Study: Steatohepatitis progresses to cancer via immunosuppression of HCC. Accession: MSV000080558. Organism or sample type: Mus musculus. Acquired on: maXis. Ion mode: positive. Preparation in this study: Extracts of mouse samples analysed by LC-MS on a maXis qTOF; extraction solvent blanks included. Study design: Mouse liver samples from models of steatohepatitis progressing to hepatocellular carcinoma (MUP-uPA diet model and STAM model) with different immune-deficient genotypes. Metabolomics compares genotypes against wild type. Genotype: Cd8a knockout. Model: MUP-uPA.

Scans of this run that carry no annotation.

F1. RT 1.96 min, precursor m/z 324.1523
M/Z        INTENSITY
=====================
306.1370   999
324.1499   804
213.1247   706
120.0822   486
159.0805   471
211.1487   471
167.1088   401
120.0130   373
289.1108   330
166.0905   310
122.0295   283
107.0871   280
322.1839   275
86.0973    265

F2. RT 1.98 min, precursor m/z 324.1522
M/Z        INTENSITY
=====================
306.1399   999
324.1500   604
166.0874   530
322.1898   480
211.1454   477
213.1250   469
167.1093   439
120.0810   380
233.0388   365
131.0849   260
159.0784   256
279.9976   251
185.1158   237
107.0863   222

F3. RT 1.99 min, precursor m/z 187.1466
M/Z        INTENSITY
=====================
187.1481   999
86.0961    894
147.1141   405
130.0863   255
84.0803    181
129.1025   146
144.0789   98
142.0836   92
179.1280   92
156.8143   81
87.1013    74
183.0930   70
112.0871   68
170.1172   67

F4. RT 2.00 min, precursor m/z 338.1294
M/Z        INTENSITY
=====================
338.1277   999
336.1117   739
120.0133   714
320.1214   498
122.0284   424
254.0852   266
201.0571   265
284.0967   189
136.0767   172
238.0905   159
151.0781   158
256.0995   155
197.0857   136
133.0659   126

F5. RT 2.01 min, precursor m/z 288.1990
M/Z        INTENSITY
=====================
171.1133   999
143.1213   749
189.1285   462
172.1180   410
86.0953    343
286.1707   335
129.1016   302
156.0769   298
229.1570   291
127.0879   287
84.0800    265
116.0761   265
118.0860   246
169.1319   235

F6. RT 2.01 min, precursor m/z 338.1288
M/Z        INTENSITY
=====================
338.1292   999
336.1124   628
120.0135   523
320.1186   445
122.0297   241
136.0758   182
284.0981   166
318.1426   156
336.1528   138
254.0854   130
321.1003   118
179.0710   109
238.0966   106
256.1004   88

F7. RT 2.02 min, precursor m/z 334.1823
M/Z        INTENSITY
=====================
221.0929   999
86.0962    793
227.1799   518
173.0955   451
201.0887   443
130.0705   392
332.2179   351
334.1839   351
203.1061   316
199.1822   281
254.0914   268
175.0870   267
132.1028   257
130.0902   217

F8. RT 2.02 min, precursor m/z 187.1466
M/Z        INTENSITY
=====================
86.0959    999
187.1472   887
84.0810    497
130.0878   431
147.1152   423
120.0849   199
129.1052   158
170.1389   127
175.1209   117
169.0857   107
179.1069   97
84.0667    87
98.9744    87
121.1026   82

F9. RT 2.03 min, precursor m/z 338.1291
M/Z        INTENSITY
=====================
338.1287   999
120.0123   739
320.1172   276
336.1178   214
284.0989   129
135.0808   118
321.1004   110
122.0270   109
256.1022   99
238.0910   82
132.0129   81
336.1598   70
116.0735   68
254.0866   68

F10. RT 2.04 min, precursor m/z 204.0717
M/Z        INTENSITY
=====================
204.0700   999
133.0325   248
187.0971   233
120.0824   193
158.0659   175
84.0800    138
123.0786   132
188.0741   129
151.0785   123
169.0912   119
141.0977   118
136.0766   108
149.1156   107
130.0869   103

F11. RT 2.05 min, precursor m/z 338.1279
M/Z        INTENSITY
=====================
338.1299   999
120.0119   576
320.1187   358
284.0975   164
336.1113   121
136.0760   111
256.1031   94
336.1459   83
219.0812   67
274.1140   60
238.0927   58
86.0965    57
151.0753   56
192.0856   52

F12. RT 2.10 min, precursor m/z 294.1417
M/Z        INTENSITY
=====================
294.1407   999
136.0776   817
166.0876   570
155.1080   555
86.0979    407
277.1145   290
120.0815   225
137.0956   205
223.1099   153
188.0728   146
292.1279   123
156.1127   110
278.1123   96
146.0598   95

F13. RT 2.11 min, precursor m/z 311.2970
M/Z        INTENSITY
=====================
311.2973   999
265.2545   788
247.2444   500
268.2036   328
95.0861    318
292.1239   316
199.1464   293
97.0645    281
210.1488   261
149.1347   253
116.0702   233
93.0701    211
135.1164   195
266.1896   193

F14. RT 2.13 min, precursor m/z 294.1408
M/Z        INTENSITY
=====================
136.0763   999
294.1404   466
86.0976    246
277.1123   243
188.0711   232
155.1098   220
120.0813   200
137.0971   180
119.0839   144
205.0995   115
129.1037   111
173.1215   107
292.1257   104
166.0876   96

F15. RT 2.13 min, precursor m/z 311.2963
M/Z        INTENSITY
=====================
311.2988   999
265.2524   570
247.2462   361
266.1893   350
266.2625   311
116.0722   272
129.1024   270
215.1406   263
263.2336   256
149.1338   252
95.0861    221
199.1464   215
111.0814   191
86.0960    169

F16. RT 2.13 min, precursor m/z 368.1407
M/Z        INTENSITY
=====================
366.2140   999
223.1578   788
120.0822   646
251.1528   598
110.0724   522
201.0891   462
166.0884   319
116.0718   313
178.1381   296
203.1047   294
88.0403    275
286.1090   266
366.1710   260
173.0856   198

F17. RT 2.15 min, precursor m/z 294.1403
M/Z        INTENSITY
=====================
136.0773   999
155.1089   356
294.1409   351
166.0885   301
188.0722   236
86.0973    164
137.0960   161
129.1044   155
122.0325   126
156.1138   126
223.1085   117
277.1163   117
120.0828   103
110.0736   93

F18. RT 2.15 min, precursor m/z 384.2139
M/Z        INTENSITY
=====================
384.2148   999
338.2085   298
156.0806   114
217.0838   93
339.2051   82
382.1937   77
229.1556   65
340.2212   57
173.0927   47
321.2009   43
364.1768   42
320.1965   39
136.8804   38
157.1383   37

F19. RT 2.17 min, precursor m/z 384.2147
M/Z        INTENSITY
=====================
384.2158   999
338.2100   166
201.1232   107
173.1303   106
136.0768   79
339.2066   76
382.1867   73
382.1565   67
86.0947    57
156.0791   54
340.2262   48
213.1241   44
293.1924   43
84.0809    40

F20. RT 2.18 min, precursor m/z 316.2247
M/Z        INTENSITY
=====================
199.1461   999
316.2204   854
227.1773   717
171.1503   639
116.0716   544
86.0958    485
201.1249   432
173.1302   344
199.1825   339
314.2069   299
215.1427   195
187.1093   191
159.1125   137
200.1458   133

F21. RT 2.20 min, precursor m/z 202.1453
M/Z        INTENSITY
=====================
202.1472   999
184.1356   397
167.0723   192
110.0711   162
166.1242   143
81.0699    129
84.0799    88
165.1220   69
143.1529   63
131.0859   59
171.1081   56
121.1058   54
139.0787   54
171.0766   54

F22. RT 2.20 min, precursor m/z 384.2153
M/Z        INTENSITY
=====================
384.2151   999
338.2085   186
201.1266   137
173.1302   90
339.2114   85
159.0936   80
229.1592   73
320.2020   69
116.0701   67
382.1906   62
215.1438   52
136.0770   48
382.1547   38
302.1534   36

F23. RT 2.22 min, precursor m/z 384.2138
M/Z        INTENSITY
=====================
384.2147   999
382.1581   228
338.2117   200
201.1238   136
173.1294   128
382.1964   114
282.1161   72
293.1890   60
156.0802   57
202.1249   49
304.1653   48
339.2144   48
229.1582   46
116.0710   45

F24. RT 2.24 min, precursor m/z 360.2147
M/Z        INTENSITY
=====================
132.1034   999
215.1394   756
281.2223   696
183.1154   628
243.1355   615
341.2167   563
197.1313   532
118.0857   490
86.0950    488
342.2060   475
182.1290   469
228.1351   403
201.1230   368
102.0546   288

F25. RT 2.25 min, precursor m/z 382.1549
M/Z        INTENSITY
=====================
382.1546   999
282.1171   265
173.1305   170
338.2105   146
346.1354   129
364.1444   114
300.1250   104
182.0822   90
229.1625   87
86.0957    83
201.1289   82
141.0680   68
310.1079   66
293.1898   65

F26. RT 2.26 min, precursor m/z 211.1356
M/Z        INTENSITY
=====================
211.1349   999
193.1248   522
165.1313   239
188.1353   229
129.1042   152
84.0809    133
194.1273   133
156.1186   125
157.1024   125
81.0328    121
136.0808   102
86.0971    82
134.0494   82
169.0760   76

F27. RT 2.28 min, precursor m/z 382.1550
M/Z        INTENSITY
=====================
382.1540   999
201.1261   284
338.2087   280
268.1306   250
173.1311   212
122.0283   180
282.1209   180
364.1734   173
88.0393    165
364.1428   149
182.0807   147
136.0773   145
346.1312   138
300.1293   134

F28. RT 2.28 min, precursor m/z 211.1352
M/Z        INTENSITY
=====================
211.1367   999
193.1263   356
129.1038   247
84.0807    194
136.0727   165
157.1092   152
188.1402   140
120.0811   124
182.0842   124
79.0539    117
101.1072   113
110.0733   113
109.0652   111
81.0307    107

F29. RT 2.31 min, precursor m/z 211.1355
M/Z        INTENSITY
=====================
211.1350   999
84.0809    482
193.1227   421
91.0503    199
165.0948   180
194.1277   180
129.1012   172
110.0753   149
131.0878   142
186.1031   134
189.1335   126
208.1557   119
81.0335    115
201.1460   107

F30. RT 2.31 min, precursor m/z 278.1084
M/Z        INTENSITY
=====================
278.1086   999
86.0955    497
93.0705    451
260.0983   426
116.0715   367
163.0877   274
84.0801    245
245.0874   223
102.0532   207
226.1643   202
166.0997   185
136.0757   181
209.1198   181
129.1030   173

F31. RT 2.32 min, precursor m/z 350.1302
M/Z        INTENSITY
=====================
350.1288   999
215.0777   370
165.0929   299
268.2106   254
122.0278   192
268.1045   175
314.1091   163
267.2115   162
202.0206   131
86.0984    120
205.1794   114
116.0712   111
120.0814   108
348.1548   107

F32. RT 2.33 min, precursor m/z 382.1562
M/Z        INTENSITY
=====================
382.1566   999
282.1193   212
346.1328   184
229.0924   128
300.1276   123
149.0973   111
364.1479   93
364.1792   89
120.0134   86
173.1275   84
328.1246   83
338.2132   66
239.1130   63
254.1222   54

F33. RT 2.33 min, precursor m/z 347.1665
M/Z        INTENSITY
=====================
267.2087   999
204.1777   379
201.1261   235
187.1101   229
229.1188   222
268.2123   163
214.1216   162
215.1035   157
221.2037   134
122.0273   121
345.2152   105
86.0967    103
186.1246   96
301.1611   86

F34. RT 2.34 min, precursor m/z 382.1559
M/Z        INTENSITY
=====================
382.1561   999
282.1192   235
120.0136   187
346.1361   177
300.1311   142
223.1349   82
310.1106   73
132.0130   72
161.0984   70
229.0903   69
149.0983   68
347.1365   67
301.1181   64
236.1134   63

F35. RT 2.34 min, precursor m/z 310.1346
M/Z        INTENSITY
=====================
310.1352   999
274.1140   335
120.0120   191
228.1080   162
265.2539   130
256.1023   123
107.0871   118
263.2383   117
293.1247   107
292.1247   81
211.1365   76
109.1021   73
95.0852    70
83.0862    69

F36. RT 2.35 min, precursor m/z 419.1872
M/Z        INTENSITY
=====================
339.2308   999
276.1987   221
321.2204   177
340.2349   131
275.2135   88
419.1879   74
258.1885   57
383.1668   37
322.2254   35
277.2030   31
417.2381   30
337.1628   26
130.0876   25
303.2091   24

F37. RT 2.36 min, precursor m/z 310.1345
M/Z        INTENSITY
=====================
310.1336   999
274.1128   377
228.1086   168
120.0122   130
132.0128   118
247.2463   88
293.1104   87
265.2522   84
229.0932   82
186.0247   82
245.2353   73
256.1037   69
263.2450   65
109.1021   64

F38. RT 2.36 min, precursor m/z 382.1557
M/Z        INTENSITY
=====================
382.1561   999
120.0120   186
282.1171   161
346.1334   157
364.1474   106
149.0982   104
300.1311   98
364.1750   93
223.1328   86
229.0914   76
310.1154   72
173.1256   69
254.1214   68
155.0819   64

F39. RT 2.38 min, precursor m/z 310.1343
M/Z        INTENSITY
=====================
310.1342   999
274.1143   515
120.0121   200
256.1031   181
247.2445   160
245.2276   144
265.2533   144
275.1137   128
228.1059   128
293.1064   95
203.0748   88
292.1231   83
135.1174   68
175.0810   68

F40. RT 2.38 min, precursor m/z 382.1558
M/Z        INTENSITY
=====================
382.1545   999
282.1156   152
229.0908   122
300.1270   117
120.0122   98
223.1355   98
261.1628   93
201.1228   92
346.1338   87
364.1421   79
310.1110   67
241.1442   63
233.1650   62
301.1243   59

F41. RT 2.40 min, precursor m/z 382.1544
M/Z        INTENSITY
=====================
382.1555   999
155.0841   308
223.1373   270
380.1394   259
261.1630   221
173.1192   220
380.2234   193
233.1674   191
122.0300   182
362.1608   182
300.1316   171
268.1676   167
136.0798   149
120.0815   140

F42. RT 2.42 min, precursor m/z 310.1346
M/Z        INTENSITY
=====================
308.1555   999
310.1336   970
291.1260   622
274.1139   620
169.1236   535
265.2573   437
133.1024   404
263.2406   359
121.1011   283
228.1103   272
107.0862   270
85.0638    261
292.1285   261
151.1128   256

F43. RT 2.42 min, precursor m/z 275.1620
M/Z        INTENSITY
=====================
275.1620   999
86.0982    269
85.0389    210
228.1030   155
133.1010   151
116.0750   148
153.0926   134
247.1511   127
154.1094   118
129.1039   115
257.1571   111
177.0931   104
196.1350   99
258.1373   99

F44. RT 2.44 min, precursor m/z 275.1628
M/Z        INTENSITY
=====================
275.1631   999
86.0971    196
196.1340   149
257.1328   132
241.1111   104
179.1057   95
220.1394   95
138.0674   90
117.0696   87
238.1454   83
116.0707   82
141.1299   78
258.1354   73
88.0581    71

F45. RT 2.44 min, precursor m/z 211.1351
M/Z        INTENSITY
=====================
211.1354   999
175.1138   332
169.1205   269
129.1007   183
195.1262   176
95.0481    159
96.0829    129
166.0821   116
178.0975   113
118.0928   106
121.0928   106
83.0853    103
138.0834   96
159.0790   93

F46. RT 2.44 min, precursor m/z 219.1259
M/Z        INTENSITY
=====================
201.1166   999
219.1254   436
165.0925   366
119.0865   291
137.0997   267
183.1053   183
197.0878   183
161.1010   150
202.0689   150
165.1333   145
95.0840    141
148.0599   131
151.1019   131
187.1377   131

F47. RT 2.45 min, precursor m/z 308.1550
M/Z        INTENSITY
=====================
308.1550   999
291.1302   395
169.1248   299
151.1130   149
133.1022   128
85.0643    117
187.1358   81
292.1350   79
109.1015   68
86.0962    63
122.0279   60
306.1906   56
84.0812    51
121.1030   46

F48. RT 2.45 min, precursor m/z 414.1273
M/Z        INTENSITY
=====================
414.1281   999
211.1353   214
397.1023   181
133.1026   162
193.1238   122
412.1695   121
175.1140   117
187.1085   114
116.0725   109
394.1565   102
396.1116   101
120.0119   89
113.0972   87
376.1440   87

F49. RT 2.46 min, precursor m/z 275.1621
M/Z        INTENSITY
=====================
275.1607   999
257.1348   156
196.1343   150
116.0680   130
215.1476   124
273.1920   122
159.0869   98
91.0522    90
117.0743   86
242.1459   86
143.1053   84
162.0259   84
269.8146   82
143.1195   80

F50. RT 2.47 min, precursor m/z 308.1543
M/Z        INTENSITY
=====================
308.1526   999
169.1238   567
133.1034   314
151.1135   302
291.1303   295
187.1388   183
95.0872    133
81.0696    129
86.0963    116
85.0638    99
135.1191   95
121.1021   94
109.0995   91
271.1935   89

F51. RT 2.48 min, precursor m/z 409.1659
M/Z        INTENSITY
=====================
409.1677   999
177.0338   603
323.2021   243
371.2155   233
407.2427   221
391.1577   156
394.1487   147
251.1305   103
389.2285   101
407.1870   100
373.1438   99
261.1657   96
269.1381   94
390.1511   89

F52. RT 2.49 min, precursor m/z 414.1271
M/Z        INTENSITY
=====================
414.1271   999
397.1017   254
211.1364   160
195.1385   102
396.1173   92
113.0967   71
133.1023   66
122.0279   61
193.1234   59
175.1114   49
147.1196   45
83.0853    40
116.0713   39
358.1348   38

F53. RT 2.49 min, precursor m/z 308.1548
M/Z        INTENSITY
=====================
308.1566   999
169.1247   899
291.1283   547
122.0289   424
151.1131   405
149.1353   355
121.1021   317
265.2519   311
86.0978    308
109.1017   292
170.1286   232
177.1673   214
116.0722   201
95.0868    185

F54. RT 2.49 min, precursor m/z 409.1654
M/Z        INTENSITY
=====================
409.1678   999
177.0327   704
323.1977   186
371.2196   175
251.1271   160
252.1097   147
407.2502   128
356.1222   106
345.1523   99
372.2224   99
164.1102   98
391.1632   94
145.0626   88
407.1900   83

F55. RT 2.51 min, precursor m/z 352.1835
M/Z        INTENSITY
=====================
211.1346   999
334.1692   603
352.1822   437
123.0563   424
122.0276   335
213.1507   329
193.1248   275
236.1409   243
159.1146   152
195.1412   151
212.1389   147
335.1735   118
120.0838   109
332.1521   105

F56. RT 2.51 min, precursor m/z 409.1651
M/Z        INTENSITY
=====================
409.1651   999
177.0344   721
389.2316   209
407.2503   187
86.0968    149
371.2139   147
355.1375   143
407.1954   143
298.1126   128
116.0704   124
323.1997   121
392.1707   118
269.1399   107
148.0074   98

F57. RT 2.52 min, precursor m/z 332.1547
M/Z        INTENSITY
=====================
211.1351   999
213.1616   746
185.1665   640
330.2393   370
122.0273   341
86.0964    307
193.1245   307
199.1440   209
231.1755   208
120.0820   199
212.1404   165
214.1648   132
332.1564   116
84.0447    100

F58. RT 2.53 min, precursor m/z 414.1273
M/Z        INTENSITY
=====================
414.1268   999
397.1014   270
211.1331   153
133.1044   133
122.0285   114
116.0709   97
195.1425   96
193.1279   85
147.1164   78
395.1646   76
83.0861    73
213.1205   71
86.0971    66
135.0818   66

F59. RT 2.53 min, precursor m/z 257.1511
M/Z        INTENSITY
=====================
126.0567   999
211.1436   601
182.1194   348
239.1546   318
143.1159   293
86.0960    268
212.1571   249
131.9002   239
173.0948   214
248.0749   214
221.1368   199
227.1544   189
83.0901    184
246.0719   184

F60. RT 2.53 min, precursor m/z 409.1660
M/Z        INTENSITY
=====================
409.1622   999
177.0341   613
269.1392   268
356.1201   238
227.1784   200
371.2189   196
116.0712   191
407.2405   170
329.1607   143
211.1370   141
217.1173   136
323.1925   135
353.2150   131
233.1250   128

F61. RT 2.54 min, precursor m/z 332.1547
M/Z        INTENSITY
=====================
211.1341   999
213.1605   914
185.1683   730
86.0964    524
199.1462   486
122.0285   418
330.2417   418
171.1537   390
173.1310   195
116.0706   162
332.1545   156
231.1676   155
193.1241   153
195.1357   137

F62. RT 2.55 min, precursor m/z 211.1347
M/Z        INTENSITY
=====================
211.1365   999
193.1218   539
188.1254   327
165.1284   252
175.1144   218
177.0946   184
166.0871   170
157.1043   153
164.1216   140
195.1239   140
176.0821   123
83.0542    119
79.0502    116
84.0812    116

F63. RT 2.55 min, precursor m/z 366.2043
M/Z        INTENSITY
=====================
201.1257   999
173.1301   819
364.1521   710
364.1929   679
351.1391   613
129.1026   566
162.0250   538
120.0821   472
136.0765   398
86.0973    394
159.0936   347
221.1311   339
166.0932   335
116.0702   269

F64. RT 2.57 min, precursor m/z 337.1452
M/Z        INTENSITY
=====================
177.0352   999
337.1431   798
171.1161   751
284.0976   388
120.0806   328
116.0716   260
244.1000   244
214.0183   223
318.1379   204
319.1500   190
143.1192   161
172.1154   147
335.1761   147
301.1229   138

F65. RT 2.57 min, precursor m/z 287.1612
M/Z        INTENSITY
=====================
287.1638   999
269.1490   262
116.0687   154
85.0417    148
129.1033   146
86.0960    140
257.2493   135
268.1572   116
183.1515   112
251.1380   106
172.0610   104
280.0817   99
233.1205   91
161.0981   89

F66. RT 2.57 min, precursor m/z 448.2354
M/Z        INTENSITY
=====================
130.0515   999
448.2373   169
318.1098   92
431.1915   65
132.0430   56
290.1155   56
175.0884   53
446.2591   51
131.0555   48
301.0835   47
301.1843   45
84.0435    44
136.0766   42
215.1425   41

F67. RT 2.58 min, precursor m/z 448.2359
M/Z        INTENSITY
=====================
130.0509   999
448.2322   286
318.1096   153
431.1930   138
175.0876   125
86.0967    92
131.0564   84
185.0740   75
301.1807   72
316.1678   72
446.2542   64
157.0754   62
283.1769   60
84.0430    59

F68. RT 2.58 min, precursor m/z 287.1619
M/Z        INTENSITY
=====================
287.1623   999
253.1383   130
269.1569   124
120.0840   105
166.0875   95
174.0812   87
208.1334   84
85.0396    78
251.1507   76
84.0794    75
227.1801   71
257.2447   70
129.1062   68
209.1195   66

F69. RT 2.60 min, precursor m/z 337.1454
M/Z        INTENSITY
=====================
177.0346   999
337.1462   660
171.1136   659
143.1183   333
319.1305   333
284.0918   283
116.0720   251
159.0933   202
166.0882   190
335.1876   158
120.0815   132
335.1081   130
145.0610   128
86.0960    126

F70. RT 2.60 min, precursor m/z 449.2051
M/Z        INTENSITY
=====================
130.0515   999
318.1107   310
449.2026   228
175.0872   173
431.1945   135
84.0438    130
447.2175   120
316.1706   118
157.0773   82
86.0967    72
203.0874   69
290.1148   67
300.0977   67
301.0819   66

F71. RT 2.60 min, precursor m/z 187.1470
M/Z        INTENSITY
=====================
129.1046   999
86.0959    866
84.0815    595
132.1033   362
187.1461   262
164.1458   204
111.0918   116
85.0404    113
153.0140   107
101.0697   97
143.0706   94
131.1105   91
174.0672   91
122.0958   78

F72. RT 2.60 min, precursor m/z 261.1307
M/Z        INTENSITY
=====================
261.1293   999
139.1120   672
102.0393   232
86.0968    213
122.0256   174
120.0813   155
141.1275   149
86.9909    121
158.1190   115
109.1045   110
76.0192    102
91.0705    94
157.1053   93
225.1123   93

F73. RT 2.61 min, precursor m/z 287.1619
M/Z        INTENSITY
=====================
287.1615   999
129.1042   355
257.2470   304
84.0807    245
209.1178   245
191.1102   225
85.0398    222
116.0707   208
258.2518   194
235.1331   166
97.0279    163
135.1187   146
125.0969   144
104.0528   138

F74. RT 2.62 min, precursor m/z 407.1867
M/Z        INTENSITY
=====================
179.0506   999
211.1348   641
391.1885   318
193.1250   233
162.0233   175
177.0319   162
389.1817   152
213.1497   110
371.1690   95
86.0948    83
269.1381   79
405.1734   79
175.1153   77
212.1410   70

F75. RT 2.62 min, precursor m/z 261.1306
M/Z        INTENSITY
=====================
261.1303   999
139.1143   404
122.0282   233
158.1175   207
116.0187   165
132.1044   157
251.1474   152
88.0376    144
215.1292   142
120.0841   134
123.1177   126
102.0373   123
119.0882   121
245.1270   118

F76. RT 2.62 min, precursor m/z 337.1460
M/Z        INTENSITY
=====================
177.0350   999
171.1172   775
337.1459   576
239.1654   500
143.1197   475
166.0874   274
301.1229   249
319.1316   243
120.0139   235
221.1517   222
159.0947   218
170.0593   207
86.0965    195
176.0855   186

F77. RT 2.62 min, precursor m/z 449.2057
M/Z        INTENSITY
=====================
130.0514   999
449.2042   304
318.1119   220
447.2287   178
158.0610   138
175.0913   127
86.0948    118
431.1898   118
116.0709   109
84.0441    107
290.1164   104
137.0975   88
88.0381    83
319.1137   80

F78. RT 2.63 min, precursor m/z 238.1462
M/Z        INTENSITY
=====================
238.1472   999
220.1344   553
221.1394   221
192.1383   198
122.0610   88
175.1171   48
193.1439   43
132.1126   33
136.0797   30
176.1074   30
232.1216   29
103.0715   27
202.1411   27
125.0319   26

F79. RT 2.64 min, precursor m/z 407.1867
M/Z        INTENSITY
=====================
179.0502   999
211.1348   548
193.1238   285
391.1906   237
177.0334   193
162.0235   185
389.1759   178
116.0705   101
213.1507   86
212.1344   85
180.0560   77
76.0211    67
144.0121   66
86.0970    57

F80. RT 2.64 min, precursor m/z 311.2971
M/Z        INTENSITY
=====================
311.2974   999
265.2540   539
247.2464   413
86.0952    410
167.1395   334
266.2599   323
185.1582   262
248.2463   241
111.1198   237
309.2850   237
121.1023   234
163.1491   226
191.1776   205
293.1419   194

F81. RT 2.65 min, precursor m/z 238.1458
M/Z        INTENSITY
=====================
238.1458   999
220.1358   581
192.1383   176
221.1373   85
129.1033   54
122.0626   44
193.1455   32
202.1542   32
149.0798   32
134.0633   30
136.0770   30
215.2604   27
130.0623   26
191.1456   25

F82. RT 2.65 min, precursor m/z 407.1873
M/Z        INTENSITY
=====================
179.0501   999
211.1344   627
177.0335   193
391.1875   171
389.1770   168
193.1241   161
162.0240   160
213.1501   117
227.1741   82
212.1354   70
407.1882   66
371.1595   61
405.2044   58
392.1903   52

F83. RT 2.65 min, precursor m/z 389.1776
M/Z        INTENSITY
=====================
179.0503   999
211.1346   892
274.1239   695
116.0726   554
389.1780   522
246.1264   353
193.1247   350
235.1334   239
187.0888   218
130.0700   197
264.1997   193
162.0233   191
86.0966    180
205.0998   180

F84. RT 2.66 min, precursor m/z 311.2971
M/Z        INTENSITY
=====================
265.2557   999
311.2975   739
247.2440   399
135.1179   315
97.1036    303
266.2614   267
121.1005   260
86.0981    257
95.0859    257
309.2838   237
111.1181   225
163.1495   222
285.2770   222
83.0840    184

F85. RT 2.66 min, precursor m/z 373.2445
M/Z        INTENSITY
=====================
132.1027   999
86.0960    898
373.2411   655
355.2353   542
197.1292   518
242.1520   447
356.2160   436
215.1427   359
116.0717   337
196.1476   309
243.1398   301
214.1558   284
357.2223   223
260.1594   183

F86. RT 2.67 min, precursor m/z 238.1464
M/Z        INTENSITY
=====================
238.1461   999
220.1345   488
192.1391   223
221.1360   190
222.1120   49
86.0934    44
219.1364   38
119.0864   37
215.1186   35
137.0602   33
202.1243   32
227.0330   31
193.1443   29
195.0993   29

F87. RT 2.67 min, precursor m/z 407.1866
M/Z        INTENSITY
=====================
179.0507   999
211.1350   467
162.0240   191
389.1757   161
391.1892   140
227.1790   104
193.1231   102
177.0331   84
76.0206    75
405.2208   68
86.0951    62
116.0699   61
130.0516   52
213.1476   46

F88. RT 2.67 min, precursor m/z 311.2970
M/Z        INTENSITY
=====================
311.2997   999
265.2531   536
110.0712   476
97.1010    392
247.2463   268
263.2396   237
86.0962    213
111.0819   205
195.0914   195
156.0786   192
152.0583   184
109.0974   176
163.1484   168
130.0713   163

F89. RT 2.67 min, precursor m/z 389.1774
M/Z        INTENSITY
=====================
179.0495   999
116.0700   517
211.1355   452
193.1250   366
159.0915   296
159.1130   282
274.1190   275
86.0944    270
84.0806    240
387.1846   228
162.0232   226
246.1302   189
233.0954   179
261.0914   172

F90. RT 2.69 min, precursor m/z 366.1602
M/Z        INTENSITY
=====================
366.1596   999
348.1510   405
284.1331   110
302.1457   103
330.1392   96
312.1284   93
364.1443   73
163.1131   67
266.1224   58
259.0998   52
209.1180   52
231.1079   51
349.1522   49
213.0957   45

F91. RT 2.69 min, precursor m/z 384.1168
M/Z        INTENSITY
=====================
384.1181   999
151.9849   442
215.1288   244
382.2507   220
366.1044   125
120.0108   85
155.0821   82
153.9786   74
223.1567   73
302.0879   68
133.1027   55
119.0857   54
330.0792   53
116.0738   52
